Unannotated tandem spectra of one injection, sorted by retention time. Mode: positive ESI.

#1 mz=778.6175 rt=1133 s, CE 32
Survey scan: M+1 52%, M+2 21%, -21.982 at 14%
MZ:
184.0735 185.0412 203.0534 598.5578 616.5653 778.6170
Int.:
0.6 0.6 1.0 0.6 0.7 100.0

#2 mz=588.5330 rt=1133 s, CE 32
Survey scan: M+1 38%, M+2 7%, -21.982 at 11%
MZ:
147.1205 588.5336
Int.:
0.9 100.0

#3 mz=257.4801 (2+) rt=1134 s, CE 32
MZ:
51.9403 67.9350 74.0961 80.9479 82.9449 87.0804 125.0263 140.0685 162.9497 166.9457 180.9619 182.9424 194.9763 196.9567 197.9576 199.8773 202.8846 203.8831 210.9724 211.9789 214.9691 217.8858 218.8814 219.8824 224.9876 227.4507 228.9819 243.0012
Int.:
9.1 9.6 8.3 23.1 10.7 10.6 44.5 17.8 9.9 18.5 75.0 13.5 42.3 67.1 10.3 9.2 35.6 14.6 100.0 8.7 11.8 29.8 28.6 9.5 30.2 17.4 11.8 12.8

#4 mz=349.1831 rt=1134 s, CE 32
MZ:
56.9969 64.9771 67.9343 80.9477 82.9442 139.0150 182.1266 199.8711 200.8784 216.8742 217.8853 218.8908 228.8727 240.9063 272.9819 284.9333 302.9460 320.9598 321.9589 349.1823
Int.:
0.6 1.0 0.9 1.2 1.3 2.3 0.7 1.4 6.1 5.5 0.8 5.3 1.0 0.9 7.0 1.1 6.1 9.8 0.8 100.0

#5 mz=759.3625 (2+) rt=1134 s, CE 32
MZ:
125.0000 184.0735 185.0779 439.9137 453.9251 596.8949 598.8923 599.8923
Int.:
4.0 100.0 2.6 5.7 2.1 3.1 16.5 5.5

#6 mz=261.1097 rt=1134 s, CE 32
MZ:
67.9349 74.0966 84.9377 102.9481 133.9749 201.8660 202.8685 217.0394 218.8698 219.8745 220.8805 229.1175 234.8963 247.0539
Int.:
24.0 14.7 22.2 22.0 16.1 16.0 37.2 34.4 27.0 24.7 100.0 15.8 14.2 39.8

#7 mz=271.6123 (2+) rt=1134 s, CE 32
MZ:
57.0700 62.0603 67.9349 80.9469 82.9445 108.9410 110.9567 198.8810 199.8828 200.8886 201.8891 202.8916 213.9036 214.9133 216.8795 217.8844 218.8889 219.8921 224.9500 228.8827 228.9297 234.4584 238.9666 242.9091 242.9587 256.9799 268.9977 302.7848
Int.:
14.9 21.5 16.7 14.9 14.0 36.0 63.5 47.9 42.2 62.0 41.1 20.1 14.6 78.1 60.1 46.6 100.0 17.1 76.3 13.6 18.2 26.5 19.4 12.4 48.8 20.1 12.5 19.9

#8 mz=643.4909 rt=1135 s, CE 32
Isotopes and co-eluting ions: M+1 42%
MZ:
83.8834 144.1474 643.4954
Int.:
4.2 4.9 100.0

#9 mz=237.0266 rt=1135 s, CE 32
MZ:
71.0492 73.0463 76.9331 90.9760 91.0562 93.9357 94.9440 106.9436 107.0509 108.9593 120.9575 122.9750 126.9694 132.9783 146.9936 148.9721 150.9899 158.9928 160.9741 161.0094 177.0034 191.0232 205.0027 207.0272 207.0671 209.0296 222.9528 223.0635
Int.:
21.9 8.3 10.7 5.2 4.7 9.3 12.0 47.6 5.2 100.0 8.3 11.2 12.8 5.5 5.7 10.6 11.7 5.4 7.4 6.8 7.4 17.4 9.2 5.9 10.6 14.8 16.1 48.6

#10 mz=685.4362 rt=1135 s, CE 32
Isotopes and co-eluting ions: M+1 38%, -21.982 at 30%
MZ:
178.0966 184.0727 266.2820 267.2843 685.4328
Int.:
0.6 1.1 1.6 0.6 100.0

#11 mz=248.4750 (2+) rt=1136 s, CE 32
MZ:
96.9378 99.0443 114.9479 115.0757 116.9851 146.9746 147.9907 159.0649 186.0074 188.0208 189.0077 203.0292 215.9581 216.0135 217.0082 218.8714 220.4439 220.9449 227.4518 227.9526 229.4492 233.1538 234.0290 234.4607 235.0186 236.4563 236.9564 289.9197
Int.:
18.3 12.6 10.7 15.4 7.7 38.0 30.8 39.3 16.6 48.9 24.0 9.9 9.1 10.3 16.1 9.4 40.3 12.8 100.0 41.8 23.9 15.0 28.1 7.8 14.1 45.5 13.5 26.1

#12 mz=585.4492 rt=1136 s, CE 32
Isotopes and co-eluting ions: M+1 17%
MZ:
65.0460 439.9247 511.3733 585.4512
Int.:
3.0 2.8 3.4 100.0

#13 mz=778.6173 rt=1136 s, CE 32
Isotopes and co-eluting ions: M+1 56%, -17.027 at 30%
MZ:
86.0956 184.0728 185.0778 203.0467 203.9565 288.2650 302.7894 778.6163
Int.:
0.9 3.2 1.1 0.9 0.9 0.9 1.4 100.0

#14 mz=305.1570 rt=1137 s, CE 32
MZ:
51.9403 67.9350 68.9427 84.9377 102.9484 184.8635 185.8703 200.8562 201.8653 202.8733 203.8796 216.8899 217.8569 218.8680 219.8749 220.8839 221.8844 230.8661 232.8824 234.8992 236.8789 242.9049 248.8782 272.9480 276.8513 277.8502 290.9622 305.1579
Int.:
10.9 19.3 2.6 5.9 4.5 3.2 2.6 4.0 19.6 50.4 15.7 8.1 5.0 57.1 22.0 78.1 6.6 5.5 4.5 12.2 3.3 11.6 2.5 3.4 3.4 2.6 22.9 100.0

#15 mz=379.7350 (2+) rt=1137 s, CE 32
MZ:
57.0702 69.0704 71.0855 81.0702 83.0855 85.1007 95.0861 100.1124 109.1015 121.1018 124.0157 135.1173 221.1534 226.9419 228.9409 229.9402 242.9682 258.6147 259.1153 259.6132 260.1114 347.1707 350.9109 473.1711 474.1727 476.1778 494.2155 495.2196
Int.:
59.6 11.4 35.2 11.2 12.2 11.4 12.4 35.6 8.6 8.9 9.5 10.1 9.3 8.6 12.2 10.4 14.8 25.2 40.2 9.0 100.0 12.0 18.3 15.7 15.7 20.3 18.5 16.5

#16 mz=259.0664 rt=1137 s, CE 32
MZ:
51.9404 67.9352 102.9489 144.9592 157.0157 167.0162 170.1190 170.9143 181.0539 183.0155 185.0296 195.0671 197.0303 201.0252 201.8624 203.8816 208.9302 212.9733 213.0273 215.0402 218.8670 219.8760 220.8838 226.9411 227.0522 228.9419 231.0385 245.0509
Int.:
4.5 6.0 2.9 3.4 3.5 8.8 3.0 3.2 3.0 6.3 29.0 2.9 12.0 6.8 10.2 5.5 5.3 3.6 3.8 93.7 24.3 17.9 6.4 6.1 8.8 8.3 5.0 100.0

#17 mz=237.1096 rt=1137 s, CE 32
MZ:
71.0493 73.0467 76.9327 85.0639 93.9346 94.9435 106.9436 108.9593 116.9832 120.9597 122.9756 126.9690 132.9788 146.9937 148.9720 150.9904 158.9939 160.9757 161.0099 177.0046 189.0056 190.9843 191.0193 205.0017 207.0669 209.0329 222.9528 223.0638
Int.:
22.4 9.6 13.1 5.6 8.6 11.5 53.1 100.0 6.1 10.0 12.9 11.0 5.8 5.6 12.9 11.4 5.9 10.5 10.2 7.7 8.3 6.6 18.1 10.5 9.9 17.8 18.1 52.8

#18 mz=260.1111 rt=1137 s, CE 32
MZ:
51.9404 67.9351 83.9300 84.9375 102.9484 125.0270 131.0001 144.9593 157.0172 167.0357 173.9131 191.9230 199.9570 201.8658 203.8810 203.9488 215.8818 216.0406 217.8641 217.9636 218.8700 219.8762 220.8807 228.9403 229.9389 230.9380 246.0502 260.1096
Int.:
12.0 23.8 14.6 7.4 8.1 10.4 6.1 8.3 9.9 7.5 8.0 8.8 14.7 40.2 13.3 6.7 6.2 24.0 6.5 6.4 13.6 100.0 14.9 27.1 24.8 7.5 24.1 6.5

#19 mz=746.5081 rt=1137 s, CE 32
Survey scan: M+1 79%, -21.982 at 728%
MZ:
82.9387 86.0965 124.9377 124.9997 142.9484 167.9799 182.9795 184.0736 184.1028 185.0768 185.9905 226.0211 703.4631 746.5071
Int.:
2.0 9.2 44.3 7.8 9.7 62.7 7.4 100.0 2.1 14.2 18.1 9.5 5.3 71.6

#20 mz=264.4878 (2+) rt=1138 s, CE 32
MZ:
57.9350 74.9377 96.9377 114.9484 128.9635 135.9711 146.9746 208.8845 209.8783 210.8800 211.4401 218.4477 220.4440 220.9441 226.9565 227.4516 227.9520 229.4485 229.9524 234.4594 234.9605 236.4567 236.9563 241.8591 243.4652 243.9669 271.9077 289.9189
Int.:
5.4 6.2 10.0 4.7 8.8 4.5 19.1 4.4 5.6 5.2 4.8 7.9 23.7 8.7 4.1 100.0 34.6 14.5 4.3 43.4 16.2 47.7 15.0 6.3 17.1 6.4 5.4 16.7

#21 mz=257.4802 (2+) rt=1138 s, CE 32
MZ:
51.9402 87.0804 125.0269 140.0682 166.9472 180.9616 194.9771 196.9568 197.9569 199.8755 200.8939 202.8866 203.8836 210.9310 210.9722 211.9810 212.9876 214.9707 216.8768 217.8811 218.8837 219.8793 224.9871 225.0734 227.4527 228.9833 229.9586 242.9966
Int.:
8.4 10.8 45.0 9.2 10.7 84.7 40.5 69.8 14.4 13.7 11.2 33.3 16.9 9.3 100.0 8.8 8.4 12.1 9.4 31.3 33.2 19.6 28.6 8.7 14.0 8.6 8.7 17.1

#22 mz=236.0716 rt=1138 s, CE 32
MZ:
51.9403 67.9351 75.9352 83.9299 86.0963 90.9769 104.9487 105.0337 106.9437 106.9642 107.9617 108.9592 119.9509 125.9716 127.9677 130.9434 146.0119 147.9905 174.0063 175.9987 176.0232 181.9263 189.9576 190.0371 193.9968 207.9635 208.0459 221.9548
Int.:
19.8 8.2 8.1 16.5 8.1 8.6 8.7 12.2 14.0 17.2 100.0 30.3 10.2 33.2 15.5 17.6 8.4 8.1 80.7 24.6 38.0 9.3 11.0 10.4 10.7 19.8 13.5 10.5

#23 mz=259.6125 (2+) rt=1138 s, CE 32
MZ:
51.9403 67.9351 83.9296 102.9473 125.0263 144.9586 167.0198 170.1176 181.0515 185.0291 197.0304 199.9555 201.0249 201.8651 203.8803 215.0399 216.0392 218.8678 219.8758 220.8812 227.0516 228.9412 229.9382 245.0506 245.1087 246.0526 321.0027 476.1736
Int.:
4.6 7.9 4.4 3.6 4.7 3.6 5.2 3.8 3.8 17.0 14.4 6.9 4.4 22.6 8.2 85.4 8.8 21.2 50.2 5.3 8.3 6.1 4.7 100.0 3.6 12.8 4.0 4.0

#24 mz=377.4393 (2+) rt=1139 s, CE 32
MZ:
202.8743 260.9312 266.9825 278.9421 281.3701 296.9547 298.9487 302.7896 310.9715 312.3747 314.9636 316.9589 321.3770 321.8756 328.4062 328.9001 337.4093 340.4061 340.9053 346.9170 347.4091 348.9127 349.4081 349.4989 349.9092 356.4162 358.4119 358.9126
Int.:
12.9 10.6 9.5 16.5 8.5 17.7 8.4 7.4 10.0 8.4 9.6 15.7 9.7 9.1 25.0 8.9 10.0 37.5 16.2 8.3 9.7 16.3 100.0 9.0 47.1 22.2 32.7 8.2

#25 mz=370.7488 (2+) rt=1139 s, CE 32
MZ:
184.8636 202.8739 216.8926 218.8685 220.8836 230.8717 286.9286 292.9218 304.9410 310.9337 311.2938 312.2989 318.9583 322.9519 324.9507 328.9431 333.3892 335.3902 335.8914 336.9685 340.9634 342.4027 342.8796 342.9705 349.4076 349.9126 360.8967 433.2069
Int.:
5.3 60.0 5.8 26.2 28.7 7.2 15.9 22.3 90.9 50.7 55.4 10.5 5.2 100.0 21.0 17.7 5.3 13.1 7.5 17.7 8.5 12.2 15.2 6.8 9.7 5.8 5.0 8.3

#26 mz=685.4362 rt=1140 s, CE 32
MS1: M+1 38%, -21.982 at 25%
MZ:
95.0852 184.0730 266.2876 670.4145 685.4331
Int.:
0.6 0.6 0.6 0.8 100.0

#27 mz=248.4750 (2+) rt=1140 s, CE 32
MZ:
51.7778 96.9380 99.0439 115.0753 128.9643 131.0003 132.9592 146.9745 147.9912 159.0654 186.0092 188.0224 189.0089 216.0188 220.0463 220.4436 220.9441 227.4514 227.9512 229.4506 233.1573 234.0276 234.4613 235.0162 236.4570 236.9580 243.4663 289.9199
Int.:
8.3 20.6 10.3 12.4 9.8 8.4 9.4 22.3 26.3 42.4 17.1 43.2 14.0 10.6 10.6 38.0 13.1 100.0 28.7 21.2 14.8 24.2 11.9 8.4 45.0 10.8 8.3 24.2

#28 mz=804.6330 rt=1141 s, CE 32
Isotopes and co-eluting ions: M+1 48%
MZ:
114.8626 124.9387 140.8353 167.9810 184.0745 264.2713 354.7203 476.1100 510.3976 712.2421 746.5128 804.6340
Int.:
1.1 2.1 0.9 2.9 5.6 2.2 1.1 1.1 1.1 1.3 4.6 100.0

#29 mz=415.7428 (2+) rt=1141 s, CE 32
MZ:
67.0537 80.3810 80.9474 81.0695 91.0547 93.0700 105.0340 131.0867 184.0722 213.9574 298.7256 382.1684 383.1668 399.2126 518.1591 519.1599 813.4450
Int.:
19.5 11.7 12.3 19.1 100.0 14.2 12.0 15.5 23.7 14.5 14.5 33.4 53.1 34.3 27.8 52.9 13.7

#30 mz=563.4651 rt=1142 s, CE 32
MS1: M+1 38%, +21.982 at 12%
MZ:
55.0541 57.0703 62.0480 69.0703 83.0851 95.0865 97.1010 109.1005 140.8562 140.8770 313.2711 563.4663
Int.:
0.7 0.7 0.6 1.1 0.7 0.9 1.5 0.7 1.2 0.8 1.2 100.0

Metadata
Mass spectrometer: Thermo Q Exactive HF-X Orbitrap
Preparation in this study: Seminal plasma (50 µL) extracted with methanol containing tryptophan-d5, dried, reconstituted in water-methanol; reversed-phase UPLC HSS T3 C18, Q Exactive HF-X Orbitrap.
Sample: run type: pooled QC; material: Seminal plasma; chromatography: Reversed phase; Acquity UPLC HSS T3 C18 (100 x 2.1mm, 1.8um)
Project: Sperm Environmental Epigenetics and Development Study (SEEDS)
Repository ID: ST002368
